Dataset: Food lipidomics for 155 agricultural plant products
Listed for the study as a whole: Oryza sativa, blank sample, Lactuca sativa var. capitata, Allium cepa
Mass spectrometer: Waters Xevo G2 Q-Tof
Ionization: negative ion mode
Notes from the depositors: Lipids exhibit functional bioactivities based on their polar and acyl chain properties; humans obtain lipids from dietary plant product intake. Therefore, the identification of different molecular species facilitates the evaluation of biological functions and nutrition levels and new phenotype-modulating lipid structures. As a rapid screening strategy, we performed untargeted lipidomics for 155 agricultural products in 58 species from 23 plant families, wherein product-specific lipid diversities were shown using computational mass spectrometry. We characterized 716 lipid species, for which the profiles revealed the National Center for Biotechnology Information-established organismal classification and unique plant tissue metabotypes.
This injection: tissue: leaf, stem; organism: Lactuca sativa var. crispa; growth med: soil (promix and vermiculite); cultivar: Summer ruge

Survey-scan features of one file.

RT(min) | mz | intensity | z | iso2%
11.67 | 669.445 | 6.9e2 | - | -
11.67 | 219.846 | 1.9e2 | - | -
11.68 | 951.501 | 1.7e2 | - | -
11.68 | 124.050 | 2.1e2 | - | -
11.68 | 148.053 | 1.7e2 | - | -
11.68 | 691.434 | 1.5e2 | - | -
11.69 | 146.967 | 2.7e2 | - | -
11.69 | 136.054 | 1.6e2 | - | -
11.70 | 872.357 | 2.6e2 | - | -
11.70 | 199.800 | 4.1e2 | - | -
11.71 | 669.448 | 6.4e2 | - | -
11.71 | 123.060 | 2.6e2 | - | -
11.71 | 148.051 | 2.5e2 | - | -
11.71 | 219.845 | 1.8e2 | - | -
11.71 | 187.939 | 1.6e2 | - | -
11.71 | 699.491 | 1.6e2 | - | -
11.72 | 758.458 | 2.3e2 | - | -
11.72 | 155.046 | 2.0e2 | - | -
11.72 | 729.437 | 1.8e2 | - | -
11.73 | 670.458 | 5.2e2 | - | -
11.74 | 732.434 | 2.3e2 | - | -
11.74 | 160.841 | 1.7e2 | - | -
11.74 | 199.807 | 1.5e2 | - | -
11.75 | 322.715 | 4.0e2 | - | -
11.75 | 755.436 | 1.9e2 | - | -
11.75 | 694.448 | 3.2e2 | - | -
11.76 | 756.441 | 3.3e2 | - | -
11.76 | 734.471 | 1.7e2 | - | -
11.76 | 697.487 | 4.2e2 | - | -
11.77 | 669.446 | 6.2e2 | - | -
11.77 | 142.884 | 4.3e2 | - | -
11.77 | 322.711 | 4.5e2 | - | -
11.77 | 127.048 | 1.7e2 | - | -
11.78 | 139.003 | 1.6e2 | - | -
11.79 | 753.434 | 1.8e2 | - | -
11.79 | 137.038 | 2.0e2 | - | -
11.80 | 691.428 | 2.7e2 | - | -
11.80 | 146.964 | 3.4e2 | - | -
11.80 | 670.459 | 2.5e2 | - | -
11.81 | 124.053 | 3.6e2 | - | -
